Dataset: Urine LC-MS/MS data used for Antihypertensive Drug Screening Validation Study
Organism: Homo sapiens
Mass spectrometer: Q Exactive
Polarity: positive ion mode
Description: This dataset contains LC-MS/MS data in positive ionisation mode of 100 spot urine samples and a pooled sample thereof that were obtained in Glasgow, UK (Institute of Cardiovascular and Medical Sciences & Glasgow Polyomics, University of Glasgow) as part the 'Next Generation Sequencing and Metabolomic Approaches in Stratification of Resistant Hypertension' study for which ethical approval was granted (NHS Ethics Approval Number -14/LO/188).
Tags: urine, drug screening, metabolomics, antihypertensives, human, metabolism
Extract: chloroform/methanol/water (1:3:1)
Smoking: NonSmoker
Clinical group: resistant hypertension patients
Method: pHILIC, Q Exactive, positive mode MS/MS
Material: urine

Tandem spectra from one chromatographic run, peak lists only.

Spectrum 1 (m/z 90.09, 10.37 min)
90.0912 (5180)
72.0810 (9999)
70.0650 (1061)
57.0577 (297)
56.0497 (119)

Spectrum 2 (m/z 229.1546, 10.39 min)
229.1563 (9999)
142.0864 (2705)
114.0913 (315)
114.0551 (498)
96.0808 (839)
70.0654 (8769)
68.0496 (327)
60.0808 (500)
59.0734 (229)
58.0655 (991)

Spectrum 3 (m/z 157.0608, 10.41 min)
157.0607 (3413)
130.0655 (281)
113.1079 (197)
111.0918 (1236)
111.0552 (9999)
83.0606 (3288)
82.0525 (4099)
81.0448 (435)
70.0648 (178)
56.0499 (394)

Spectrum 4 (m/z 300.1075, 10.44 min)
300.1082 (4846)
241.0353 (593)
212.0957 (166)
144.1011 (340)
139.0021 (1365)
95.0125 (543)
85.0286 (9999)
84.0809 (532)
60.0811 (1027)
57.0336 (358)

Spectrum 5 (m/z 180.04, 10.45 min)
167.9914 (173)
153.8419 (183)
139.0189 (284)
134.0123 (269)
116.0023 (1323)
105.0333 (241)
100.9566 (151)
97.9909 (1200)
83.8656 (132)
56.9651 (9999)

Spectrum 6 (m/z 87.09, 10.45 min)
87.0918 (1316)
70.0654 (9999)
62.0072 (487)
58.0654 (795)

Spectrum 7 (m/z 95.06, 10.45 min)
95.0600 (5527)
68.0496 (431)
67.0293 (314)
54.0343 (6049)
53.9977 (9999)

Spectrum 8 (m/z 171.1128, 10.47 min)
171.1134 (9169)
154.0866 (472)
125.1077 (9999)
125.0915 (1556)
108.0807 (1291)
89.0706 (350)
84.0810 (761)
72.0444 (842)
57.0574 (889)
55.0542 (374)

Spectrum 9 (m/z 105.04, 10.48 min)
102.6508 (166)
101.5879 (139)
90.5471 (165)
67.5829 (137)
65.4229 (131)
59.0688 (9999)
58.6792 (127)
58.0656 (3591)

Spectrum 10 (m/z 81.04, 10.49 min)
71.9297 (236)
54.0343 (9999)
53.9977 (3571)

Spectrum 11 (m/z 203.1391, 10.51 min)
203.1378 (4255)
186.1125 (305)
185.1287 (529)
162.0765 (265)
126.0915 (1091)
125.1076 (274)
100.0753 (9999)
98.0598 (541)
72.0444 (943)
58.0655 (577)

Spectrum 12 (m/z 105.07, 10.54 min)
59.0688 (9999)
58.0655 (3340)

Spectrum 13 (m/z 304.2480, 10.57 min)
199.1680 (1100)
111.1173 (9999)
85.0285 (272)
83.0857 (310)
71.0605 (102)
71.0491 (250)
69.0699 (6581)
55.0547 (1322)
53.0027 (508)

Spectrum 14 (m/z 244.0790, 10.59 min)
244.0777 (9999)
128.9542 (657)
112.0509 (5551)
70.0649 (1219)
51.0387 (601)

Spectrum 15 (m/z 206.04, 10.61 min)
206.0440 (6630)
189.0733 (183)
178.0496 (9999)
151.1646 (156)
149.8389 (130)
132.0450 (8080)
107.0603 (231)
105.0334 (288)
104.0491 (1124)
53.0389 (269)

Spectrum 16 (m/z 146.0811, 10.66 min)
146.0804 (3493)
128.0699 (200)
100.0754 (9999)
82.0652 (7738)
72.0810 (294)
67.0419 (386)

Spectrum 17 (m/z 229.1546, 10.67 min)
229.1537 (9999)
142.0864 (2607)
132.0650 (331)
114.0910 (248)
114.0550 (449)
96.0808 (849)
70.0654 (8935)
68.0495 (412)
60.0809 (461)
58.0654 (914)

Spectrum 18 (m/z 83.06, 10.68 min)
83.0606 (3881)
74.0963 (9999)
58.0654 (3515)
50.8965 (1782)

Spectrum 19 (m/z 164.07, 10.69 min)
147.0477 (9999)
141.0511 (670)
123.0405 (1200)
119.0163 (2634)
118.0348 (5234)
101.0058 (685)
100.0241 (7900)
87.0440 (2367)
73.0105 (1316)
61.0108 (7499)

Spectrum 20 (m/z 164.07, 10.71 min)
147.0477 (9999)
141.0511 (727)
123.0402 (989)
119.0163 (3091)
118.0348 (3623)
101.0059 (820)
100.0241 (5439)
87.0441 (2408)
73.0104 (1027)
61.0108 (6747)

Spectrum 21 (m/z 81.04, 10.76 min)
54.0343 (9999)
53.9977 (3723)

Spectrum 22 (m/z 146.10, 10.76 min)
100.0753 (9999)
82.0652 (6996)
72.0809 (217)
67.0419 (360)

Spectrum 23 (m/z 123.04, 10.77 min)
118.0348 (1328)
96.0636 (9999)
96.0576 (1467)
95.0600 (3674)

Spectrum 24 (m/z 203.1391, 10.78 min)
203.1379 (3979)
186.1124 (153)
185.1290 (455)
126.0915 (1194)
125.1076 (215)
100.0754 (9999)
98.0601 (760)
72.0443 (752)
70.0648 (142)
58.0654 (353)

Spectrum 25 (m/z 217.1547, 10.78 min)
217.1562 (9999)
175.1451 (828)
130.1221 (652)
130.0868 (1125)
126.0914 (514)
86.0967 (310)
85.0649 (392)
84.0810 (8881)
67.0545 (722)
56.0497 (433)

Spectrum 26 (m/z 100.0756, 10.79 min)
100.0753 (5742)
97.1346 (103)
83.0857 (243)
82.0652 (9999)
72.0809 (900)
72.0555 (783)
69.0334 (115)
67.0418 (546)
56.0497 (103)
55.0547 (1237)

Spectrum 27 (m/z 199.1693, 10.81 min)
135.0081 (380)
111.1173 (5668)
83.0857 (335)
75.0085 (155)
69.0699 (9999)
57.0700 (224)
56.9650 (348)
55.0546 (1577)
53.0026 (832)

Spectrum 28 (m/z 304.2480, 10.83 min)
199.1682 (1265)
111.1173 (9999)
83.0850 (263)
71.0491 (259)
69.0699 (6752)
55.0546 (879)
53.0027 (563)

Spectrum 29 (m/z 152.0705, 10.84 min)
152.0710 (9999)
134.0594 (1366)
110.0596 (481)
107.0730 (7446)
106.0649 (464)
92.0496 (1139)
88.0392 (297)
69.0699 (439)

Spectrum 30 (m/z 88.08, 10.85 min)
88.0760 (9999)
75.9100 (139)
70.0655 (4577)
60.0813 (164)
54.9104 (169)

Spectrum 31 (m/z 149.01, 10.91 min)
125.9976 (9999)
121.9666 (463)
117.8695 (196)
105.0334 (234)
103.9554 (278)
73.0649 (1110)
64.9273 (227)
62.9294 (4516)
59.0493 (425)

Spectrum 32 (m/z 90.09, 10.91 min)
90.0912 (5043)
72.0810 (9999)
70.0649 (1109)
57.0577 (261)
56.0497 (105)

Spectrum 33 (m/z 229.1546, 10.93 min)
229.1531 (9999)
142.0866 (2851)
124.0761 (210)
114.0910 (192)
114.0554 (496)
96.0811 (823)
70.0650 (6967)
68.0496 (285)
60.0811 (637)
58.0656 (998)

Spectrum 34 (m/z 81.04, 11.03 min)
61.9304 (252)
60.9380 (265)
54.0343 (9999)
53.9977 (3222)

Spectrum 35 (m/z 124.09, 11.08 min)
124.0865 (9999)
95.0609 (281)
83.0604 (3715)
60.0085 (211)
56.0497 (701)

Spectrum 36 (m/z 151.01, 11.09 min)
151.0113 (3281)
127.9957 (9999)
89.0595 (991)
64.9274 (5195)
63.9539 (504)

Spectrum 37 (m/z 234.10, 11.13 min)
210.8997 (5156)
198.0772 (424)
197.8792 (190)
187.8830 (9999)
169.8715 (622)
144.9929 (302)
62.9294 (4138)

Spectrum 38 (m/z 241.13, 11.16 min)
241.1282 (1543)
224.1021 (3813)
195.1256 (1105)
178.0969 (790)
170.0924 (2561)
136.0874 (972)
124.0865 (9999)
109.0760 (2126)
95.0600 (804)
83.0604 (1986)

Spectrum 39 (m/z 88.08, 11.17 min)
71.0491 (417)
70.0650 (9999)
60.0809 (396)
54.9015 (270)
53.0389 (295)

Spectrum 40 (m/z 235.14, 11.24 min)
211.9026 (2293)
210.8997 (2832)
199.0807 (815)
188.8860 (1062)
187.8824 (9999)
121.0128 (524)
62.9294 (4560)

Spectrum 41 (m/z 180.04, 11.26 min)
156.0759 (101)
139.0174 (169)
138.0662 (171)
134.0124 (375)
116.0022 (1457)
97.9912 (1009)
74.9753 (149)
56.9652 (9999)

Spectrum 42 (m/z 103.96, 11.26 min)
96.0853 (446)
86.0603 (2186)
58.0655 (9999)
57.0336 (2215)

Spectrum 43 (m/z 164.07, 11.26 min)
147.0478 (3828)
141.0511 (981)
123.0401 (1795)
119.0163 (7240)
118.0347 (6606)
105.0436 (1335)
100.0240 (9999)
87.0325 (334)
73.0105 (1600)
60.0809 (1042)

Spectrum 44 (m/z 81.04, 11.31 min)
54.0343 (9999)
53.9977 (4431)

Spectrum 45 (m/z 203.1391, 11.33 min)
203.1379 (6991)
161.1276 (1255)
143.1185 (2204)
130.0866 (1410)
98.0961 (5673)
85.0649 (283)
84.0810 (9999)
70.0650 (1157)
67.0545 (771)
56.0498 (515)

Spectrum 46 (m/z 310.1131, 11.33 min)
274.0908 (7387)
232.0827 (2236)
197.0449 (5380)
196.0595 (2658)
179.0338 (2639)
167.0348 (5849)
121.0278 (9999)
110.0596 (2242)
96.0442 (2276)
84.0443 (3244)

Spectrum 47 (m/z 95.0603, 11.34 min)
95.0608 (6142)
68.0496 (1354)
56.9964 (237)
54.0342 (7270)
53.9977 (9999)

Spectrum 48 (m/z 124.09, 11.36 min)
124.0864 (9999)
110.1188 (342)
83.0606 (2978)
78.0422 (345)
56.0501 (434)
54.0741 (299)

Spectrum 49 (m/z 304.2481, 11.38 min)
199.1680 (1249)
172.0792 (114)
171.0773 (137)
128.0161 (495)
111.1172 (9999)
84.0809 (125)
83.0857 (337)
69.0699 (7348)
55.0547 (1269)
53.0027 (664)

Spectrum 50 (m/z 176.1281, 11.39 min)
176.1273 (9999)
117.0547 (1266)
116.1067 (1789)
99.0436 (649)
71.0128 (509)
62.9288 (260)
60.0810 (2312)
58.0654 (680)
57.0336 (879)
55.0546 (612)

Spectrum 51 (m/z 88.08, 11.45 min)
88.0760 (9999)
70.0650 (5068)
60.0804 (153)
58.0654 (220)
53.0388 (234)

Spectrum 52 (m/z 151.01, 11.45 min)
151.0112 (1813)
127.9953 (9999)
89.0595 (825)
65.0515 (370)
64.9273 (4570)

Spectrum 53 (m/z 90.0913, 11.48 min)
90.0912 (4465)
73.0838 (143)
72.0810 (9999)
70.0655 (1076)
57.0577 (120)

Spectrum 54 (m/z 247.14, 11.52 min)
247.1407 (9999)
188.0904 (2137)
187.1086 (585)
175.1185 (1400)
124.0865 (2020)
116.0710 (1769)
74.0232 (936)
71.0491 (597)
70.0650 (7563)
60.0557 (598)

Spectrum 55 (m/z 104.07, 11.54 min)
104.0707 (2475)
86.0596 (1409)
62.9819 (293)
58.0655 (9999)
57.0336 (1531)

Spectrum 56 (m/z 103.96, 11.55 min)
86.0603 (1423)
62.9819 (298)
58.0655 (9999)
57.0336 (1606)

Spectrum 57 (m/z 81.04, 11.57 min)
54.0343 (9999)
53.9978 (3393)

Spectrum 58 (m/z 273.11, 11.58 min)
273.1084 (124)
232.0158 (151)
189.0092 (123)
186.0090 (136)
141.0652 (9999)
123.0560 (316)
96.0683 (1512)
95.0599 (1971)
85.0285 (107)

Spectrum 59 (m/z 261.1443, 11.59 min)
261.1449 (9999)
243.0971 (415)
215.1396 (3403)
132.0651 (623)
100.0754 (954)
86.0603 (230)
84.0444 (716)
60.0809 (337)
59.0730 (627)
58.0656 (2885)

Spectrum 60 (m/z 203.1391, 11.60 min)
203.1380 (7104)
186.1125 (718)
161.1281 (985)
143.1186 (2036)
130.0869 (1006)
129.1383 (1052)
128.9530 (1719)
112.1117 (1445)
98.0962 (5048)
84.0810 (9999)

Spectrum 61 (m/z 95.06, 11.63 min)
95.0608 (6454)
68.0496 (655)
67.0288 (302)
54.0342 (6825)
53.9977 (9999)

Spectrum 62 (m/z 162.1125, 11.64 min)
162.1118 (9999)
116.1067 (6259)
103.0387 (710)
98.0960 (843)
85.0651 (6572)
71.0491 (534)
67.0545 (3008)
60.0809 (572)
57.0702 (1028)
57.0336 (511)

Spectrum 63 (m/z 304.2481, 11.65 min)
199.1706 (1369)
171.0773 (105)
111.1173 (9999)
83.0857 (360)
74.0963 (176)
71.0491 (134)
69.0699 (8124)
55.0547 (1338)
53.0027 (611)

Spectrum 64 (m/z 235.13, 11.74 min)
218.1828 (454)
211.9023 (3515)
210.8997 (2551)
188.8860 (1521)
187.8826 (9999)
130.0501 (825)
128.9528 (843)
84.0443 (423)
62.9293 (5131)

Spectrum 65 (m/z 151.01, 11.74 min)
151.0113 (1756)
127.9953 (9999)
122.8710 (423)
89.0595 (663)
76.0752 (369)
65.9272 (370)
64.9273 (4575)

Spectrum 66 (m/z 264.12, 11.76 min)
264.1195 (4763)
200.0190 (193)
132.0764 (9999)
112.9597 (113)
104.0600 (126)
90.0547 (3899)
87.0548 (189)
72.0444 (104)

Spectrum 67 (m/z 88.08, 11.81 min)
88.0760 (9999)
86.0368 (146)
70.0649 (4670)
60.0809 (384)

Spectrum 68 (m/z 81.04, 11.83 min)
76.0595 (306)
54.0343 (9999)
53.9978 (4355)

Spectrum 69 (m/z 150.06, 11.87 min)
143.8866 (233)
133.0319 (5532)
122.0600 (439)
105.0008 (9999)
94.0649 (446)
87.0272 (228)
77.0057 (962)
73.0288 (491)
62.9904 (342)
58.9951 (1268)

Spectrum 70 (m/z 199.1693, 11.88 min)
182.0805 (205)
158.1548 (263)
111.1173 (7485)
83.0857 (271)
71.0491 (220)
69.0699 (9999)
67.0543 (212)
57.0704 (263)
55.0548 (1703)
53.0026 (864)

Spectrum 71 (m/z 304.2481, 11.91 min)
199.1684 (1031)
111.1163 (9999)
83.0850 (257)
71.0491 (205)
69.0700 (7182)
67.0543 (114)
62.9819 (196)
57.0704 (114)
55.0548 (1119)
53.0024 (583)

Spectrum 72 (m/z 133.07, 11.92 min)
123.9648 (750)
109.9491 (2403)
105.0008 (2433)
91.9383 (337)
91.0582 (9999)
90.0547 (5790)
88.0588 (366)
88.0220 (728)
73.0104 (879)
64.9274 (2373)

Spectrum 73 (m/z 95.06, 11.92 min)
95.0600 (7543)
84.8874 (261)
68.0496 (730)
54.0343 (6000)
53.9977 (9999)

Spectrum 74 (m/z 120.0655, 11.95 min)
102.0919 (434)
102.0547 (1739)
79.0211 (685)
74.0601 (9999)
61.9170 (335)
57.0336 (363)
56.0498 (6850)

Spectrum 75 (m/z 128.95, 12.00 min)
128.9528 (219)
83.0606 (9999)
56.0497 (1092)

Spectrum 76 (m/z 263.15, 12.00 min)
142.9693 (325)
132.0765 (9999)
90.0547 (3435)
62.9819 (337)

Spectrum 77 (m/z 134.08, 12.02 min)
134.0816 (7880)
119.8471 (133)
117.0545 (151)
103.9453 (141)
92.0588 (9999)
91.0582 (1214)
90.0547 (186)
89.0595 (177)
87.0549 (180)
72.0810 (329)

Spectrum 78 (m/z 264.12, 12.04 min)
264.1194 (2539)
246.0940 (149)
195.9973 (156)
133.0810 (2629)
132.0766 (9999)
125.0652 (111)
106.9470 (140)
91.0584 (666)
90.0548 (3794)
77.0057 (141)

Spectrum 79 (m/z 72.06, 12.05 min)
57.0579 (5191)
56.0497 (943)
55.0547 (9999)

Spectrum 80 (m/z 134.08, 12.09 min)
134.0816 (7079)
114.0668 (161)
107.9431 (188)
92.0587 (9999)
91.0582 (1583)
91.0535 (202)
90.0547 (180)
87.0557 (165)
85.8940 (142)
57.0696 (118)

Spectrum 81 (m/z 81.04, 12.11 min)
54.0342 (9999)
53.9977 (3532)

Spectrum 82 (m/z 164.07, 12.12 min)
141.0511 (1239)
136.0453 (176)
125.0214 (164)
123.0400 (1450)
118.0347 (6127)
107.8782 (163)
101.0308 (178)
100.0241 (9999)
82.0137 (903)
58.9981 (230)

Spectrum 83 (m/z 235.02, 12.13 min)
212.0109 (1864)
211.9026 (1260)
210.8997 (1691)
193.9977 (9999)
188.8836 (1688)
187.8828 (6791)
128.9528 (1274)
122.9615 (1351)
114.0668 (2026)
62.9293 (6450)

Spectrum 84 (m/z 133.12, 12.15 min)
115.0694 (275)
100.0289 (134)
91.0583 (9999)
90.0548 (5341)
88.0588 (333)

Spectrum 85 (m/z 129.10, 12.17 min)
83.0606 (9999)
56.0497 (1108)

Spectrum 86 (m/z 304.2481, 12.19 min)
199.1687 (1311)
111.1164 (9999)
83.0858 (295)
74.0964 (345)
69.0700 (9545)
57.0704 (104)
55.0548 (1531)
53.0024 (672)

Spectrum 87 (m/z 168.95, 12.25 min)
152.0320 (386)
151.0482 (2058)
128.9541 (9999)
127.8515 (356)
100.0753 (6406)
70.0649 (373)
62.9818 (504)
62.9577 (405)

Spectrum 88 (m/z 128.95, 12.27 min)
83.0606 (9999)
56.0497 (1103)

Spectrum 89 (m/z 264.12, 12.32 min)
264.1194 (6655)
203.9975 (206)
175.8218 (226)
132.0764 (9999)
90.0546 (3916)
73.0282 (336)
60.0147 (164)

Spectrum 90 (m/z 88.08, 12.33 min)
88.0760 (9999)
71.0491 (242)
70.0655 (4162)
60.0809 (292)

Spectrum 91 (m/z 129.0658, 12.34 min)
129.0654 (2101)
83.0600 (9999)
56.0498 (1009)

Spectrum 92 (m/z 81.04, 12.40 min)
66.0513 (345)
54.0343 (9999)
53.9978 (3391)

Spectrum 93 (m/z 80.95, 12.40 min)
80.9479 (329)
54.0343 (9999)
53.9978 (2766)

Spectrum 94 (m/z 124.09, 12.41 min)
124.0867 (9999)
104.9202 (398)
83.0600 (1606)

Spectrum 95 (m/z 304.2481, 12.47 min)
199.1707 (1402)
111.1173 (9999)
83.0857 (334)
71.0491 (116)
69.0699 (8900)
57.0700 (107)
55.0547 (1235)
53.0026 (653)

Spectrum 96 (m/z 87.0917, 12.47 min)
87.0918 (1138)
70.0655 (9999)
58.0655 (348)
54.0308 (252)
53.0389 (1326)

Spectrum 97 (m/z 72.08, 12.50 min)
72.0809 (9999)
65.9800 (158)
57.4931 (165)
57.0577 (1794)
55.0547 (3745)

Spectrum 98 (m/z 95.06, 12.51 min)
95.0601 (3337)
82.0793 (301)
68.0496 (294)
67.0293 (427)
54.0342 (6313)
53.9977 (9999)

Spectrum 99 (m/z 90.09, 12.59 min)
90.0912 (4655)
73.0844 (145)
72.0810 (9999)
70.0655 (1044)
57.0577 (181)

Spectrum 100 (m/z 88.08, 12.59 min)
88.0760 (9999)
71.0491 (166)
70.0650 (4428)
60.0809 (295)
